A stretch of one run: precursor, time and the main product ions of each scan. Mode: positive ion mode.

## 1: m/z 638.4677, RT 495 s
mz_values = [184.048,185.022,186.043,438.074,439.341,373.099,595.334,341.307,365.247,589.191,424.268,453.414,359.241,168.060,603.231,339.222,620.976,477.366,621.587,381.261];
intensity_values = [100,29,21,20,10,8,8,7,6,5,5,5,4,3,2,2,2,2,1,1];

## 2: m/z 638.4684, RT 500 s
mz_values = [184.063,185.053,438.246,186.031,595.348,373.142,341.307,439.400,589.312,424.248,621.512,168.070,453.429,359.068,339.235,365.317,603.525,367.255,569.756,333.145];
intensity_values = [100,39,19,18,11,9,8,7,6,6,5,5,4,3,3,2,2,2,2,1];

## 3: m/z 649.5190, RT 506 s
mz_values = [184.038,185.043,186.137,580.896,631.466,327.316,591.281,446.012,614.362,513.000,393.220,328.219,632.324,597.327,167.125,523.045];
intensity_values = [100,45,23,8,6,5,2,2,2,2,1,1,1,1,1,1];

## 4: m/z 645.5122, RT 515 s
mz_values = [627.428,447.301,571.505,617.611,477.363,429.321,508.949,449.106,603.628,221.222,463.223,277.229,489.371,465.289,505.365,391.291,576.823,615.354,465.867,305.234,599.498,431.493];
intensity_values = [100,60,51,28,26,19,18,13,12,12,11,11,11,10,10,8,8,8,6,6,6,5];

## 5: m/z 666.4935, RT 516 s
mz_values = [367.274,648.584,504.487,649.487,369.347,486.425,631.586,393.301,603.414,588.954,453.368,621.315,333.166,347.208,197.078,575.502,271.187,296.921,607.911,490.675,597.865,466.486];
intensity_values = [100,51,30,27,26,23,17,17,14,9,9,9,8,6,6,5,5,5,4,4,3,3];

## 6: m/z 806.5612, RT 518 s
mz_values = [788.361,464.333,264.245,482.140,670.567,737.495,748.604,675.687,738.683,738.049,688.364,267.182,644.273,509.364,590.636,771.273];
intensity_values = [100,46,12,12,7,5,5,5,3,2,1,1,1,1,1,1];

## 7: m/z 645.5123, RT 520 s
mz_values = [627.383,447.367,571.284,617.582,277.229,576.657,477.369,389.273,615.700,465.383,600.019,221.153,599.513,598.953,363.098,515.444,505.285,484.369,263.089,391.369,610.233,279.132];
intensity_values = [100,28,22,21,17,17,14,10,10,8,7,7,6,6,6,5,5,5,5,4,4,4];

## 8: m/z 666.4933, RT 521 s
mz_values = [367.182,504.480,486.472,648.455,649.503,369.230,393.328,603.161,589.222,598.677,453.420,631.282,529.603,608.263,208.093,505.589,449.411,315.081,634.409,605.312,396.408,184.962];
intensity_values = [100,60,58,38,29,20,17,13,11,11,10,8,8,7,6,5,5,5,5,4,4,4];

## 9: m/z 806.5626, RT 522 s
mz_values = [788.574,464.325,737.828,482.119,670.544,797.000,771.766,506.234,481.410,677.230,533.498,661.142,644.455,639.273];
intensity_values = [100,58,16,10,9,6,5,5,4,4,4,4,2,1];

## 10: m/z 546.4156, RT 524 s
mz_values = [201.189,311.266,529.388,293.258,385.230,511.405,478.749,227.129,528.638,267.220,264.209,283.211,501.248,215.172,266.275,211.163,127.002,241.293,403.360,477.864,439.442,528.091];
intensity_values = [100,47,40,33,33,22,10,9,6,5,4,3,3,2,2,2,2,2,2,2,1,1];

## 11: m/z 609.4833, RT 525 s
mz_values = [454.201,540.748,591.315,453.405,472.760,592.135,550.975,353.319,184.080,592.823,581.640,551.497,315.036,355.142,574.417,463.329,562.951,524.419,334.959,579.497,526.818,273.000];
intensity_values = [100,41,19,17,16,6,6,5,4,4,3,3,3,3,2,2,2,2,2,2,1,1];

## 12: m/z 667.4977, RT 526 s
mz_values = [667.503,368.311,487.388,598.735,649.875,505.409,369.368,367.089,370.170,609.044,522.453,632.448,590.417,394.408,313.859,504.489,305.235,621.455,609.636,365.182,599.818,441.273];
intensity_values = [100,64,46,45,36,34,18,13,13,12,12,12,10,10,7,7,6,4,4,3,3,3];

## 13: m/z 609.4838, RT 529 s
mz_values = [454.312,472.882,591.439,453.450,540.706,559.501,577.410,601.141,469.220,363.967,480.960,307.130,355.217,213.140,377.319,312.273,579.727];
intensity_values = [100,22,21,17,14,4,4,3,3,2,2,2,2,2,2,1,1];

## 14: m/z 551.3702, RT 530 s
mz_values = [351.111,407.249,482.751,201.160,414.788,385.258,505.139,483.742,532.403,337.257,248.196,379.191,239.096,391.226,506.041,223.227,511.852];
intensity_values = [100,70,11,7,7,5,3,3,3,3,2,2,2,1,1,1,1];

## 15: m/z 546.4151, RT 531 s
mz_values = [201.106,529.355,311.277,293.215,385.273,511.347,227.120,213.200,223.215,527.971,215.191,478.835,448.374,528.541,191.196,141.185,429.364,410.811,379.778,170.999,229.128,231.234];
intensity_values = [100,46,44,32,30,18,6,4,3,3,3,3,2,2,2,1,1,1,1,1,1,1];

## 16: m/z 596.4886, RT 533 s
mz_values = [455.423,407.126,453.441,325.403,527.839,578.637,579.638,347.064,297.365,340.053,183.987,323.292,459.795,550.903,257.319,463.682,271.049,435.499,410.182,470.727,380.909,425.273];
intensity_values = [100,48,39,30,18,17,14,14,12,9,9,8,7,6,5,5,4,3,2,2,2,2];

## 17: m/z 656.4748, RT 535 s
mz_values = [383.291,467.444,495.388,611.207,639.291,621.924,519.981,481.512,588.864,609.782,465.095,494.473,356.129,363.416,462.038,455.407,593.509,367.364,332.182,516.364,151.182,582.455];
intensity_values = [100,74,24,12,10,9,8,8,7,7,6,4,4,4,4,4,4,2,2,2,1,1];

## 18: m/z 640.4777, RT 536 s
mz_values = [341.249,367.287,623.262,622.501,369.246,465.362,479.369,451.275,605.362,503.778,571.756,493.190,463.680,577.677,521.130,619.786,581.508,437.230,359.958];
intensity_values = [100,38,27,14,14,11,9,7,5,4,4,3,3,3,2,2,2,2,2];

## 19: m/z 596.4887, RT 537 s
mz_values = [455.392,407.037,151.117,578.360,550.384,325.363,347.111,459.772,239.255,551.128,579.197,323.288,297.268,453.445,536.644,435.414,527.810,313.269,299.364,406.411,560.968,443.785];
intensity_values = [100,100,92,57,44,26,21,20,19,18,16,14,14,11,8,7,7,7,7,5,5,5];

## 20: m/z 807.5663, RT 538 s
mz_values = [789.432,465.345,670.631,738.753,551.465,748.465,593.406,790.864,669.684,464.414,617.682,739.949,508.545,739.364,678.727,771.455];
intensity_values = [100,34,23,13,9,8,6,5,4,4,4,4,2,2,2,2];

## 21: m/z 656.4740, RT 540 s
mz_values = [383.253,467.335,495.516,355.268,639.045,385.274,628.091,572.628,341.315,638.315,595.497,340.780,471.227,587.600,555.320,295.364,519.727,339.364,451.455,356.273,439.364,506.727];
intensity_values = [100,69,13,12,10,8,8,8,6,6,5,4,4,4,4,2,2,2,2,2,2,2];

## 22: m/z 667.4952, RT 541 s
mz_values = [649.474,487.528,368.241,598.708,505.476,367.229,530.687,650.587,349.982,604.485,576.619,486.378,603.778,504.275,409.087,318.355,405.232,621.047,195.046,163.130,439.138,600.047];
intensity_values = [100,62,60,55,49,39,25,20,19,19,19,18,17,14,14,14,11,10,10,10,7,6];

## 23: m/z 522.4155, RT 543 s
mz_values = [505.200,201.069,287.258,487.392,269.280,505.782,453.807,259.312,475.801,282.075,235.181,385.681,477.191,248.138,284.222,454.775,363.396,431.409,418.222,326.863,362.864];
intensity_values = [100,89,43,33,21,14,13,5,4,3,3,3,2,2,2,2,2,1,1,1,1];

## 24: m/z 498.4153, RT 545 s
mz_values = [463.311,201.111,337.244,481.327,480.480,429.701,263.289,451.854,338.908,430.826,226.141,438.314,217.048,218.961,326.147];
intensity_values = [100,76,60,41,11,7,6,3,2,2,1,1,1,1,1];

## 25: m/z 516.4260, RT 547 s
mz_values = [355.292,481.424,499.196,327.172,447.765,243.135,399.338,380.720,458.256,498.491,448.818,341.229,463.146,430.865,302.957,453.313,383.329,446.951,369.137,309.226,469.412,441.182];
intensity_values = [100,89,33,29,24,16,16,13,13,11,10,8,7,7,7,6,6,5,5,5,5,3];

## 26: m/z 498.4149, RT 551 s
mz_values = [201.054,463.302,337.154,481.131,263.174,480.245,429.910,284.979,462.790,412.857,217.042,452.003,219.154,144.960,430.778,361.949,245.227,199.232,332.864,477.874,355.226];
intensity_values = [100,96,72,49,8,7,6,5,4,4,4,3,2,2,2,1,1,1,1,1,1];

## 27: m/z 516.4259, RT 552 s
mz_values = [355.274,327.360,481.362,341.241,447.910,448.870,498.507,362.989,499.073,499.592,369.206,388.046,453.680,379.765,389.228,469.776,241.871,447.403,471.048,463.182,358.091,484.182];
intensity_values = [100,64,57,35,31,24,22,20,17,10,9,9,8,7,7,7,7,6,6,4,3,3];

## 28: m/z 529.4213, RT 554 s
mz_values = [460.779,494.340,385.303,392.910,327.961,458.825,511.905,230.261,403.822,177.098,384.188,301.135,476.136,282.868,459.870,444.858,424.417,483.036,263.054,476.680,371.091,510.909];
intensity_values = [100,69,12,10,10,10,9,9,8,7,7,7,6,6,5,5,5,5,5,4,3,2];

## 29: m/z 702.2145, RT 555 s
mz_values = [685.228,240.091,633.409,666.539,355.193,471.141,567.324,384.320,429.136,515.584,667.315,575.674,657.232,633.909,315.091,313.273];
intensity_values = [100,33,31,30,24,20,20,16,16,14,14,14,12,6,5,5];

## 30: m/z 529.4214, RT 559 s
mz_values = [460.895,494.479,392.754,385.137,493.834,512.354,379.257,422.037,466.034,482.944,429.953,315.689,447.014,461.909,384.091,341.364,364.727,485.000,389.091];
intensity_values = [100,52,46,32,30,16,15,10,9,9,8,8,7,5,4,4,4,4,3];

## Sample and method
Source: Mus musculus
Mass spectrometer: LTQ-FT Thermo Scientific
Preparation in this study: Lipid droplets isolated from mouse liver, lipids extracted, diluted 1:50 for TG and 1:3 for phospholipids; reverse-phase C18 UHPLC (Hypersil GOLD) with positive ESI on LTQ-FT Ultra.
Genotype: wild type
Treatment: fed normal chow diet
Method: phospholipid positive mode LC-MS, FT-ICR
Material: hepatocyte lipid droplets
Title: MetaboLights MTBLS26 - GNPS Lipidomic analysis of lipid droplets from murine hepatocytes reveals distinct signatures for nutritional stress.
Accession: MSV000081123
